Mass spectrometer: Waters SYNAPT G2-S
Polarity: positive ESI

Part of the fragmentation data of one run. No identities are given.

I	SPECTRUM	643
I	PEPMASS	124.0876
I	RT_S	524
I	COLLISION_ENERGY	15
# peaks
1. [124.085, 999]

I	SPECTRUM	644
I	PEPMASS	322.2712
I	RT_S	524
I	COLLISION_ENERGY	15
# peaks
1. [138.991, 527]
2. [143.087, 774]
3. [153.054, 916]
4. [174.861, 611]
5. [188.030, 721]
6. [194.995, 888]
7. [234.092, 943]
8. [240.830, 555]
9. [257.055, 666]
10. [282.292, 555]
11. [306.150, 999]

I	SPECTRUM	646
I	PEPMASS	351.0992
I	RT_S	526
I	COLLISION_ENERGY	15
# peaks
1. [117.940, 630]
2. [149.868, 890]
3. [160.813, 717]
4. [187.895, 999]
5. [205.077, 739]
6. [228.078, 956]
7. [239.144, 869]
8. [246.152, 912]
9. [268.068, 964]
10. [274.326, 652]
11. [281.243, 673]
12. [285.867, 673]
13. [290.941, 803]
14. [293.779, 803]
15. [311.121, 630]
16. [322.954, 695]
17. [330.088, 717]
18. [336.154, 847]

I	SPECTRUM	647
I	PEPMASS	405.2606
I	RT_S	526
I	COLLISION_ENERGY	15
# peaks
1. [141.140, 216]
2. [154.082, 260]
3. [160.085, 238]
4. [177.104, 584]
5. [201.869, 260]
6. [235.144, 357]
7. [249.796, 184]
8. [303.098, 411]
9. [304.220, 400]
10. [310.982, 249]
11. [338.104, 216]
12. [342.866, 238]
13. [348.755, 325]
14. [351.095, 206]
15. [365.139, 216]
16. [386.778, 357]
17. [396.370, 184]
18. [405.265, 999]

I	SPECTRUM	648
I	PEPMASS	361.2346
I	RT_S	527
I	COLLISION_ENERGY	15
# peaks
1. [105.067, 514]
2. [120.092, 296]
3. [122.976, 277]
4. [140.034, 375]
5. [146.840, 435]
6. [160.991, 375]
7. [216.180, 454]
8. [221.109, 375]
9. [222.912, 316]
10. [224.136, 375]
11. [237.208, 316]
12. [242.141, 277]
13. [299.179, 395]
14. [318.178, 474]
15. [329.410, 316]
16. [361.235, 999]

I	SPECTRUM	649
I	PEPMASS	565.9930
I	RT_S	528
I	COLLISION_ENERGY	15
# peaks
1. [130.916, 209]
2. [242.847, 307]
3. [248.935, 307]
4. [263.199, 516]
5. [293.002, 329]
6. [307.922, 252]
7. [309.327, 351]
8. [330.226, 209]
9. [342.130, 220]
10. [371.171, 230]
11. [395.779, 351]
12. [408.360, 241]
13. [435.305, 263]
14. [493.759, 252]
15. [514.034, 296]
16. [523.268, 241]
17. [533.405, 999]
18. [565.997, 450]

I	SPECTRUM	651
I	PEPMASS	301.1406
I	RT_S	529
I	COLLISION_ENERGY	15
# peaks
1. [103.053, 72]
2. [141.046, 89]
3. [149.809, 97]
4. [153.858, 76]
5. [183.886, 72]
6. [199.856, 70]
7. [211.878, 76]
8. [214.785, 78]
9. [215.961, 74]
10. [239.251, 87]
11. [239.768, 80]
12. [256.312, 83]
13. [260.038, 78]
14. [264.718, 999]
15. [268.812, 85]
16. [282.873, 72]
17. [287.038, 83]
18. [301.140, 101]

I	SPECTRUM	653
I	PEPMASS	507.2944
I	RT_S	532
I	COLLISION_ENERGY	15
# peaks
1. [103.022, 411]
2. [135.028, 603]
3. [162.083, 395]
4. [184.886, 541]
5. [253.853, 520]
6. [268.228, 458]
7. [293.169, 416]
8. [306.814, 479]
9. [311.117, 395]
10. [317.343, 791]
11. [322.872, 395]
12. [346.290, 562]
13. [405.169, 728]
14. [408.785, 458]
15. [430.736, 479]
16. [443.164, 999]
17. [489.439, 479]
18. [504.417, 999]

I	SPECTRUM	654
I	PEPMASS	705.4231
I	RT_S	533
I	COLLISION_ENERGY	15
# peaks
1. [270.065, 132]
2. [311.129, 71]
3. [335.979, 89]
4. [348.947, 74]
5. [380.797, 74]
6. [390.223, 86]
7. [428.756, 107]
8. [446.652, 65]
9. [464.758, 71]
10. [490.753, 80]
11. [504.845, 68]
12. [515.316, 132]
13. [589.178, 74]
14. [592.676, 65]
15. [594.762, 83]
16. [604.869, 74]
17. [640.892, 86]
18. [705.417, 999]

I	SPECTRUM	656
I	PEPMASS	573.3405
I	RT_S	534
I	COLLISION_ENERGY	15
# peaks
1. [137.973, 79]
2. [206.813, 104]
3. [229.275, 88]
4. [280.294, 82]
5. [299.150, 86]
6. [324.401, 84]
7. [331.956, 82]
8. [415.787, 95]
9. [424.093, 75]
10. [439.361, 75]
11. [462.489, 77]
12. [489.030, 79]
13. [495.660, 75]
14. [505.695, 99]
15. [506.062, 111]
16. [521.729, 138]
17. [528.463, 127]
18. [573.337, 999]

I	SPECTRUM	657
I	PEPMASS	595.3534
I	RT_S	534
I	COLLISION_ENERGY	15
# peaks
1. [172.994, 186]
2. [176.862, 153]
3. [212.760, 146]
4. [224.029, 266]
5. [241.183, 199]
6. [254.122, 146]
7. [399.431, 146]
8. [399.891, 219]
9. [407.908, 233]
10. [415.076, 219]
11. [434.355, 186]
12. [452.154, 259]
13. [468.247, 173]
14. [532.293, 233]
15. [534.787, 259]
16. [559.199, 153]
17. [567.656, 306]
18. [595.354, 999]

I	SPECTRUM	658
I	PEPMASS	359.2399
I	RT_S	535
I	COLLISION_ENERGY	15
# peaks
1. [129.908, 101]
2. [161.017, 73]
3. [184.893, 105]
4. [185.226, 52]
5. [200.084, 87]
6. [208.925, 49]
7. [222.845, 66]
8. [248.968, 98]
9. [269.151, 66]
10. [315.146, 56]
11. [352.712, 73]
12. [359.237, 848]
13. [359.245, 999]

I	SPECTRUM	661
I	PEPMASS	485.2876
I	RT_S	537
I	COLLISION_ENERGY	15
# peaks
1. [118.962, 51]
2. [151.009, 65]
3. [158.915, 57]
4. [212.906, 66]
5. [224.034, 52]
6. [251.718, 59]
7. [282.134, 58]
8. [329.170, 50]
9. [331.096, 66]
10. [332.714, 56]
11. [371.170, 58]
12. [395.929, 51]
13. [401.080, 51]
14. [435.008, 999]
15. [435.471, 51]
16. [460.693, 67]
17. [485.284, 231]
18. [485.294, 222]

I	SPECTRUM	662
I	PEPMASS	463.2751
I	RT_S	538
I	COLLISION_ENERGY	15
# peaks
1. [163.146, 142]
2. [193.044, 121]
3. [203.032, 273]
4. [217.046, 142]
5. [263.258, 111]
6. [309.070, 116]
7. [316.696, 106]
8. [322.867, 142]
9. [375.199, 121]
10. [382.366, 162]
11. [418.018, 167]
12. [426.465, 106]
13. [432.671, 147]
14. [435.225, 125]
15. [446.311, 197]
16. [447.304, 162]
17. [451.161, 147]
18. [463.271, 999]

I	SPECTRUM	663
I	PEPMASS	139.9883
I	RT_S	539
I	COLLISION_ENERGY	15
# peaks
1. [123.061, 718]
2. [132.362, 618]
3. [132.703, 624]
4. [137.980, 999]

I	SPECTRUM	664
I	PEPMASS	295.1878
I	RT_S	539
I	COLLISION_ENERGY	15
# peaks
1. [115.969, 482]
2. [121.076, 268]
3. [157.066, 535]
4. [168.912, 999]
5. [185.884, 518]
6. [188.110, 339]
7. [196.112, 285]
8. [212.936, 285]
9. [213.134, 303]
10. [258.788, 250]
11. [289.758, 285]

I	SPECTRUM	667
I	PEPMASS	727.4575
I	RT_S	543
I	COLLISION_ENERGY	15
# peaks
1. [184.890, 15]
2. [250.118, 17]
3. [319.874, 17]
4. [352.766, 25]
5. [404.208, 17]
6. [460.884, 16]
7. [478.737, 15]
8. [492.478, 19]
9. [503.047, 25]
10. [511.240, 17]
11. [536.671, 16]
12. [554.221, 21]
13. [599.579, 16]
14. [641.342, 28]
15. [643.146, 18]
16. [663.769, 16]
17. [694.712, 23]
18. [727.457, 999]

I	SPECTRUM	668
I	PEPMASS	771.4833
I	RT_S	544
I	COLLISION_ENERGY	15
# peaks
1. [114.915, 116]
2. [184.890, 179]
3. [283.098, 183]
4. [327.976, 120]
5. [330.885, 112]
6. [343.948, 125]
7. [428.702, 205]
8. [438.828, 138]
9. [474.930, 112]
10. [532.749, 187]
11. [539.667, 138]
12. [554.630, 120]
13. [562.643, 138]
14. [628.480, 161]
15. [703.309, 129]
16. [753.244, 116]
17. [771.482, 999]
18. [771.493, 642]

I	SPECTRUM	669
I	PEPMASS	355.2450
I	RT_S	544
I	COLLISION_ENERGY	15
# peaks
1. [171.115, 510]
2. [275.144, 306]
3. [313.211, 326]
4. [314.221, 979]
5. [319.219, 489]
6. [338.087, 999]

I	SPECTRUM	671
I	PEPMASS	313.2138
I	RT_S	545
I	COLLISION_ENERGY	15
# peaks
1. [101.015, 296]
2. [102.094, 277]
3. [112.003, 382]
4. [132.106, 296]
5. [133.954, 268]
6. [154.068, 306]
7. [177.182, 325]
8. [184.898, 354]
9. [198.182, 268]
10. [208.852, 325]
11. [214.149, 277]
12. [219.261, 268]
13. [242.091, 411]
14. [245.207, 335]
15. [246.151, 344]
16. [253.310, 354]
17. [305.367, 756]
18. [313.212, 999]

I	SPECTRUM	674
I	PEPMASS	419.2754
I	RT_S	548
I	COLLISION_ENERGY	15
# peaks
1. [134.061, 25]
2. [149.024, 38]
3. [204.047, 27]
4. [293.132, 53]
5. [298.180, 22]
6. [321.149, 24]
7. [329.681, 42]
8. [349.207, 30]
9. [350.077, 25]
10. [390.259, 30]
11. [419.275, 999]

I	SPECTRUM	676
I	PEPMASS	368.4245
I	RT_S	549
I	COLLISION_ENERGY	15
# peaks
1. [112.127, 16]
2. [118.931, 15]
3. [142.115, 15]
4. [152.064, 29]
5. [159.121, 16]
6. [171.041, 17]
7. [210.036, 30]
8. [220.007, 14]
9. [241.945, 29]
10. [290.749, 26]
11. [301.125, 21]
12. [301.785, 17]
13. [302.129, 20]
14. [307.299, 17]
15. [322.310, 19]
16. [322.908, 20]
17. [349.056, 19]
18. [368.424, 999]

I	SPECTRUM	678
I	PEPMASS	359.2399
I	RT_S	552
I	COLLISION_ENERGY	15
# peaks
1. [104.064, 47]
2. [119.089, 60]
3. [192.143, 56]
4. [206.187, 49]
5. [224.023, 34]
6. [236.789, 40]
7. [238.750, 40]
8. [241.021, 34]
9. [255.101, 34]
10. [285.274, 40]
11. [300.991, 36]
12. [320.085, 34]
13. [345.169, 65]
14. [359.236, 999]

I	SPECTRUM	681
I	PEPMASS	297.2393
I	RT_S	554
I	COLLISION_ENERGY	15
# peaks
1. [115.047, 500]
2. [122.938, 569]
3. [158.931, 444]
4. [166.130, 513]
5. [166.813, 597]
6. [182.039, 444]
7. [182.098, 430]
8. [186.044, 486]
9. [187.975, 472]
10. [230.112, 999]
11. [232.020, 430]
12. [232.188, 721]
13. [233.901, 652]
14. [253.232, 458]
15. [259.188, 555]
16. [280.078, 902]
17. [282.883, 472]
18. [292.328, 999]

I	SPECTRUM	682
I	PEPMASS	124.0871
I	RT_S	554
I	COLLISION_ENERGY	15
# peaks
1. [116.880, 776]
2. [124.085, 999]

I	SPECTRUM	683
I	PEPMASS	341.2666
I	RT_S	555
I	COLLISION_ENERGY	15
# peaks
1. [116.138, 38]
2. [128.060, 60]
3. [145.067, 67]
4. [168.056, 48]
5. [168.175, 38]
6. [204.074, 96]
7. [207.879, 50]
8. [230.137, 79]
9. [274.193, 34]
10. [277.237, 84]
11. [281.238, 118]
12. [297.170, 50]
13. [298.171, 82]
14. [301.072, 50]
15. [303.017, 53]
16. [312.108, 82]
17. [331.219, 58]
18. [341.266, 999]

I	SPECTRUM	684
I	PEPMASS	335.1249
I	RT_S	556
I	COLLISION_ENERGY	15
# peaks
1. [109.100, 833]
2. [185.953, 599]
3. [198.065, 999]
4. [248.175, 699]
5. [256.039, 699]
6. [308.057, 500]

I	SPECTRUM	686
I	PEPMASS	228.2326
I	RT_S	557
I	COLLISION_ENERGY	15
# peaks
1. [105.093, 587]
2. [108.072, 888]
3. [115.079, 936]
4. [117.058, 523]
5. [124.127, 476]
6. [131.825, 523]
7. [132.084, 476]
8. [133.044, 444]
9. [146.062, 650]
10. [148.088, 999]
11. [154.040, 698]
12. [162.092, 444]
13. [167.098, 682]
14. [189.028, 476]
15. [192.236, 523]
16. [196.106, 539]
17. [221.239, 507]
18. [228.233, 571]

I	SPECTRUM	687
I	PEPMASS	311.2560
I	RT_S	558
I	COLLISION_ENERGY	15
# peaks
1. [120.046, 117]
2. [127.070, 83]
3. [132.068, 166]
4. [136.878, 155]
5. [156.058, 100]
6. [162.067, 111]
7. [179.182, 228]
8. [186.886, 111]
9. [192.919, 128]
10. [195.955, 117]
11. [223.048, 83]
12. [230.143, 122]
13. [231.036, 300]
14. [255.906, 133]
15. [270.938, 105]
16. [271.145, 111]
17. [307.831, 222]
18. [311.256, 999]

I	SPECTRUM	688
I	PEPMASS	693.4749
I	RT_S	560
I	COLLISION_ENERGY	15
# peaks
1. [106.951, 950]
2. [142.004, 999]
3. [216.834, 850]
4. [216.840, 710]
5. [248.013, 634]
6. [353.173, 609]
7. [358.774, 707]
8. [366.827, 804]
9. [375.136, 561]
10. [431.893, 975]
11. [438.761, 829]
12. [450.758, 755]
13. [472.839, 658]
14. [486.019, 755]
15. [582.972, 682]
16. [606.983, 731]
17. [610.115, 707]
18. [628.422, 634]

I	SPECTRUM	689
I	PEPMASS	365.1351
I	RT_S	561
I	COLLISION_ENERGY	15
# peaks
1. [143.085, 410]
2. [144.079, 452]
3. [188.097, 192]
4. [256.129, 329]
5. [256.257, 219]
6. [264.865, 192]
7. [296.294, 246]
8. [308.173, 205]
9. [313.900, 260]
10. [327.225, 205]
11. [328.829, 301]
12. [347.848, 383]
13. [365.133, 999]

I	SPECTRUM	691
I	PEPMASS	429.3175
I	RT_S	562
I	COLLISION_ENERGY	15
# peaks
1. [158.124, 5]
2. [158.965, 5]
3. [251.168, 5]
4. [311.296, 7]
5. [321.986, 5]
6. [429.318, 999]

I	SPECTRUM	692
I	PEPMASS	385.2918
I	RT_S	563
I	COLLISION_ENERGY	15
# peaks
1. [313.353, 8]
2. [349.066, 6]
3. [385.292, 999]

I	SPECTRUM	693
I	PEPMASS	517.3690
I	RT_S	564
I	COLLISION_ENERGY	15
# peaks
1. [112.078, 218]
2. [179.029, 264]
3. [200.865, 609]
4. [202.887, 409]
5. [209.103, 355]
6. [282.064, 236]
7. [286.842, 382]
8. [326.964, 236]
9. [331.020, 236]
10. [335.925, 246]
11. [338.851, 236]
12. [339.160, 473]
13. [358.131, 236]
14. [360.828, 246]
15. [423.480, 300]
16. [432.794, 309]
17. [483.365, 236]
18. [517.362, 999]

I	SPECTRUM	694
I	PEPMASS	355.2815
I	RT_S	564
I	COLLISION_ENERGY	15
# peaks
1. [103.074, 60]
2. [149.044, 42]
3. [175.089, 69]
4. [185.128, 63]
5. [204.139, 60]
6. [217.014, 54]
7. [228.874, 45]
8. [245.079, 57]
9. [253.081, 48]
10. [266.999, 133]
11. [268.971, 81]
12. [290.097, 45]
13. [295.150, 54]
14. [311.182, 54]
15. [314.221, 100]
16. [325.887, 63]
17. [355.282, 999]

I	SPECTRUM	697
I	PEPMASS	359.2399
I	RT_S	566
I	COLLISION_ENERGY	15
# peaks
1. [119.084, 107]
2. [163.796, 67]
3. [167.173, 54]
4. [184.894, 46]
5. [192.975, 69]
6. [197.136, 56]
7. [200.865, 65]
8. [221.079, 58]
9. [243.272, 58]
10. [245.209, 52]
11. [255.228, 46]
12. [268.299, 42]
13. [303.143, 44]
14. [304.152, 46]
15. [304.346, 54]
16. [319.140, 44]
17. [355.055, 46]
18. [359.239, 999]

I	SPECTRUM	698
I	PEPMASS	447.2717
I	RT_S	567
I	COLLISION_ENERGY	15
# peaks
1. [114.894, 148]
2. [164.933, 154]
3. [170.944, 162]
4. [184.888, 767]
5. [184.893, 163]
6. [248.082, 131]
7. [255.056, 142]
8. [260.868, 148]
9. [264.035, 171]
10. [284.072, 137]
11. [285.028, 262]
12. [295.282, 125]
13. [355.164, 182]
14. [434.345, 188]
15. [436.850, 165]
16. [437.417, 131]
17. [447.266, 999]
18. [447.276, 314]

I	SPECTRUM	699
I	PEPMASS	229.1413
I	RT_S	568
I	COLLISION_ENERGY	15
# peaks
1. [101.964, 688]
2. [106.063, 644]
3. [148.086, 866]
4. [149.912, 333]
5. [150.101, 400]
6. [188.119, 999]
7. [190.118, 333]
8. [192.088, 533]
9. [194.802, 333]
10. [197.111, 400]
11. [202.155, 533]
12. [205.121, 377]
13. [216.136, 355]

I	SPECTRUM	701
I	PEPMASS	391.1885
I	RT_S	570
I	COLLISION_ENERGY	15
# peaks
1. [102.891, 12]
2. [130.858, 12]
3. [150.981, 15]
4. [185.120, 15]
5. [197.831, 14]
6. [199.825, 13]
7. [222.999, 72]
8. [223.004, 17]
9. [231.168, 41]
10. [232.170, 22]
11. [319.167, 16]
12. [325.390, 12]
13. [340.212, 13]
14. [343.975, 13]
15. [367.910, 18]
16. [371.979, 13]
17. [379.014, 15]
18. [391.188, 999]

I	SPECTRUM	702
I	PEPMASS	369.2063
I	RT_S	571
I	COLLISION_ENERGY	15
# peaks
1. [111.056, 50]
2. [166.074, 133]
3. [223.041, 78]
4. [230.983, 64]
5. [242.113, 71]
6. [255.723, 69]
7. [260.897, 64]
8. [261.735, 119]
9. [262.741, 59]
10. [266.126, 140]
11. [282.281, 71]
12. [297.846, 76]
13. [320.993, 52]
14. [326.961, 76]
15. [332.266, 133]
16. [339.245, 59]
17. [357.100, 76]
18. [369.205, 999]

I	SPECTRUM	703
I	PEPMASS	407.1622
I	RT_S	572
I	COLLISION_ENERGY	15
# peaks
1. [128.955, 264]
2. [154.078, 338]
3. [176.075, 426]
4. [201.050, 353]
5. [202.050, 426]
6. [224.028, 323]
7. [240.116, 323]
8. [263.169, 279]
9. [276.116, 426]
10. [296.896, 264]
11. [299.266, 294]
12. [299.332, 235]
13. [320.277, 353]
14. [325.057, 470]
15. [347.270, 426]
16. [351.147, 999]
17. [357.370, 411]
18. [367.193, 441]

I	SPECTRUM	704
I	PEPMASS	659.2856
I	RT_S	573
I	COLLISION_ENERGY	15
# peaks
1. [133.024, 284]
2. [184.888, 379]
3. [206.208, 284]
4. [226.952, 252]
5. [229.236, 252]
6. [233.075, 337]
7. [254.321, 263]
8. [304.847, 310]
9. [307.051, 284]
10. [339.157, 284]
11. [364.211, 400]
12. [366.081, 305]
13. [383.306, 484]
14. [403.321, 263]
15. [444.802, 315]
16. [519.266, 347]
17. [591.207, 389]
18. [659.291, 999]

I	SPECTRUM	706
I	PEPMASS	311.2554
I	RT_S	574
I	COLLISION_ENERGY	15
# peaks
1. [119.082, 58]
2. [132.064, 47]
3. [136.999, 57]
4. [138.836, 57]
5. [157.805, 66]
6. [170.804, 72]
7. [177.145, 68]
8. [193.816, 49]
9. [221.915, 58]
10. [224.772, 51]
11. [229.051, 69]
12. [243.201, 45]
13. [245.262, 72]
14. [260.053, 64]
15. [260.168, 69]
16. [295.738, 45]
17. [303.097, 59]
18. [311.255, 999]

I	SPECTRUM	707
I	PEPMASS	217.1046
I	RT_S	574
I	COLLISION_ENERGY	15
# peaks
1. [110.048, 693]
2. [116.065, 510]
3. [120.079, 382]
4. [120.084, 362]
5. [121.052, 306]
6. [127.123, 306]
7. [146.086, 927]
8. [149.867, 489]
9. [160.089, 359]
10. [160.098, 510]
11. [162.104, 734]
12. [165.069, 612]
13. [177.096, 530]
14. [191.097, 347]
15. [200.089, 897]
16. [214.990, 469]
17. [215.133, 591]
18. [217.101, 999]

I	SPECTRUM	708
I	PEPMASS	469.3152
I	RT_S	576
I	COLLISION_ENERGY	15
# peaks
1. [105.072, 60]
2. [184.888, 62]
3. [207.063, 56]
4. [216.835, 88]
5. [218.828, 73]
6. [220.959, 60]
7. [244.006, 56]
8. [255.853, 56]
9. [323.783, 79]
10. [325.202, 90]
11. [335.898, 66]
12. [350.799, 66]
13. [351.030, 98]
14. [369.201, 66]
15. [371.889, 77]
16. [401.226, 71]
17. [425.248, 86]
18. [469.312, 999]

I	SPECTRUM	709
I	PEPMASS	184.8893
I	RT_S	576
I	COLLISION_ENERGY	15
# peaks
1. [103.081, 656]
2. [104.954, 468]
3. [131.074, 999]
4. [144.080, 437]
5. [149.040, 468]

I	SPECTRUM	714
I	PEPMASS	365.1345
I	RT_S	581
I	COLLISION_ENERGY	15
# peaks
1. [121.077, 356]
2. [129.071, 474]
3. [136.049, 339]
4. [187.150, 338]
5. [202.861, 339]
6. [243.099, 372]
7. [253.139, 457]
8. [269.059, 406]
9. [276.120, 356]
10. [279.692, 390]
11. [294.193, 339]
12. [297.165, 999]
13. [311.121, 542]
14. [321.137, 525]
15. [323.203, 356]
16. [340.124, 457]
17. [365.131, 907]
18. [365.138, 442]

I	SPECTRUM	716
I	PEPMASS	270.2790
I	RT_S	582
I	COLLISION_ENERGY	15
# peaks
1. [108.049, 382]
2. [109.850, 493]
3. [111.124, 506]
4. [112.977, 370]
5. [129.922, 530]
6. [133.087, 382]
7. [155.801, 542]
8. [172.108, 407]
9. [172.119, 443]
10. [178.136, 432]
11. [201.817, 506]
12. [214.123, 579]
13. [228.158, 395]
14. [230.020, 382]
15. [232.924, 900]
16. [235.875, 604]
17. [237.182, 481]
18. [270.282, 999]

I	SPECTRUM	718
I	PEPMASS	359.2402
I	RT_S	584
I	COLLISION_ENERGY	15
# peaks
1. [117.043, 37]
2. [119.082, 44]
3. [133.103, 29]
4. [137.022, 50]
5. [175.037, 21]
6. [180.083, 21]
7. [182.053, 19]
8. [186.077, 21]
9. [202.121, 39]
10. [271.189, 25]
11. [274.846, 30]
12. [305.153, 76]
13. [319.172, 26]
14. [344.288, 26]
15. [359.239, 999]

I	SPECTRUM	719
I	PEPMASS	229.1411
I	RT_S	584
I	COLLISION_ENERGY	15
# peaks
1. [106.065, 456]
2. [117.071, 760]
3. [123.080, 739]
4. [147.057, 326]
5. [148.065, 413]
6. [148.113, 326]
7. [149.084, 326]
8. [187.099, 456]
9. [189.129, 326]
10. [190.136, 521]
11. [215.081, 999]
12. [215.124, 304]
13. [216.175, 391]
14. [229.137, 326]

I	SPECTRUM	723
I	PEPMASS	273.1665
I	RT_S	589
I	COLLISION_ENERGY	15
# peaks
1. [106.030, 63]
2. [115.058, 83]
3. [130.067, 63]
4. [146.982, 78]
5. [156.081, 59]
6. [160.089, 71]
7. [160.099, 71]
8. [163.095, 87]
9. [164.931, 99]
10. [166.064, 59]
11. [181.089, 75]
12. [189.137, 103]
13. [190.161, 87]
14. [230.170, 87]
15. [232.133, 63]
16. [235.087, 63]
17. [255.174, 134]
18. [273.166, 999]

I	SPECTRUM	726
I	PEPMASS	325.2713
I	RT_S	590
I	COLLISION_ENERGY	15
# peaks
1. [100.009, 154]
2. [107.093, 162]
3. [114.050, 279]
4. [116.009, 162]
5. [155.111, 204]
6. [220.749, 162]
7. [225.165, 208]
8. [226.993, 225]
9. [250.970, 183]
10. [262.808, 179]
11. [269.762, 212]
12. [274.166, 158]
13. [287.358, 171]
14. [298.926, 208]
15. [301.277, 171]
16. [313.977, 175]
17. [317.303, 162]
18. [325.270, 999]

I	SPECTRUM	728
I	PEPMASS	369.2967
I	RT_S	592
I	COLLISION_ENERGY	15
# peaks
1. [133.100, 84]
2. [137.132, 49]
3. [144.080, 82]
4. [184.888, 68]
5. [186.914, 55]
6. [207.081, 44]
7. [215.155, 77]
8. [216.824, 44]
9. [224.034, 37]
10. [233.990, 42]
11. [256.165, 132]
12. [305.048, 42]
13. [312.325, 49]
14. [314.680, 42]
15. [314.819, 42]
16. [327.969, 42]
17. [329.135, 62]
18. [369.295, 999]

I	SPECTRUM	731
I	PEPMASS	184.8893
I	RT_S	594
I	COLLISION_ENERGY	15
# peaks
1. [100.086, 253]
2. [101.010, 293]
3. [101.044, 999]
4. [101.907, 400]
5. [101.955, 320]
6. [110.070, 693]
7. [116.976, 306]
8. [120.029, 266]
9. [120.098, 346]
10. [130.104, 386]
11. [145.075, 333]
12. [147.983, 440]
13. [155.962, 453]
14. [163.977, 266]
15. [165.133, 306]
16. [169.108, 280]
17. [172.099, 266]
18. [175.921, 919]

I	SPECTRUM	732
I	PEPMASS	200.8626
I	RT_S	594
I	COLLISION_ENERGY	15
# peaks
1. [121.077, 284]
2. [146.035, 999]
3. [160.114, 282]
4. [162.106, 840]
5. [169.887, 238]
6. [172.098, 301]
7. [173.106, 301]
8. [185.107, 301]
9. [186.078, 333]
10. [186.103, 238]

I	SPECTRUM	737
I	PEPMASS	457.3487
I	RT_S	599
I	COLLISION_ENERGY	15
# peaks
1. [121.883, 46]
2. [138.933, 27]
3. [139.151, 65]
4. [180.787, 45]
5. [215.145, 40]
6. [216.836, 28]
7. [248.965, 27]
8. [277.328, 29]
9. [291.280, 35]
10. [311.292, 44]
11. [317.192, 27]
12. [317.927, 50]
13. [342.317, 27]
14. [370.344, 32]
15. [372.119, 27]
16. [396.136, 32]
17. [426.732, 32]
18. [457.350, 999]

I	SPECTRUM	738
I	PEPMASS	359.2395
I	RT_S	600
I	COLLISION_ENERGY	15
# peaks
1. [107.049, 50]
2. [112.052, 45]
3. [136.093, 52]
4. [154.970, 38]
5. [167.009, 50]
6. [172.114, 59]
7. [194.079, 38]
8. [194.094, 65]
9. [226.138, 52]
10. [241.269, 65]
11. [263.096, 74]
12. [263.128, 52]
13. [290.146, 70]
14. [295.043, 36]
15. [300.114, 43]
16. [308.075, 50]
17. [313.198, 43]
18. [359.242, 999]

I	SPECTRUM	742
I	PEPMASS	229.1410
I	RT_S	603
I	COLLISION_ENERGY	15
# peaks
1. [104.049, 284]
2. [146.070, 257]
3. [157.023, 257]
4. [157.057, 238]
5. [170.802, 266]
6. [173.069, 229]
7. [173.093, 211]
8. [174.106, 302]
9. [174.130, 376]
10. [183.107, 266]
11. [188.136, 339]
12. [189.128, 211]
13. [198.099, 256]
14. [204.121, 247]
15. [209.827, 596]
16. [219.944, 220]
17. [227.115, 238]
18. [229.144, 999]

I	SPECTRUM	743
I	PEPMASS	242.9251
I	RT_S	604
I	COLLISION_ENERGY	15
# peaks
1. [115.051, 743]
2. [124.087, 349]
3. [136.087, 349]
4. [144.079, 488]
5. [148.086, 418]
6. [160.092, 627]
7. [161.108, 999]
8. [174.109, 511]
9. [185.115, 441]
10. [186.910, 349]
11. [191.154, 859]
12. [202.083, 349]
13. [214.099, 395]

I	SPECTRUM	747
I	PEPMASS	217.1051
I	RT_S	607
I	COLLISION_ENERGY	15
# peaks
1. [105.068, 444]
2. [106.065, 447]
3. [118.058, 368]
4. [119.068, 631]
5. [128.060, 394]
6. [133.090, 894]
7. [134.060, 579]
8. [137.093, 500]
9. [137.110, 500]
10. [140.074, 999]
11. [143.072, 368]
12. [150.104, 500]
13. [157.067, 368]
14. [177.891, 368]
15. [191.064, 736]
16. [202.081, 605]
17. [217.105, 441]
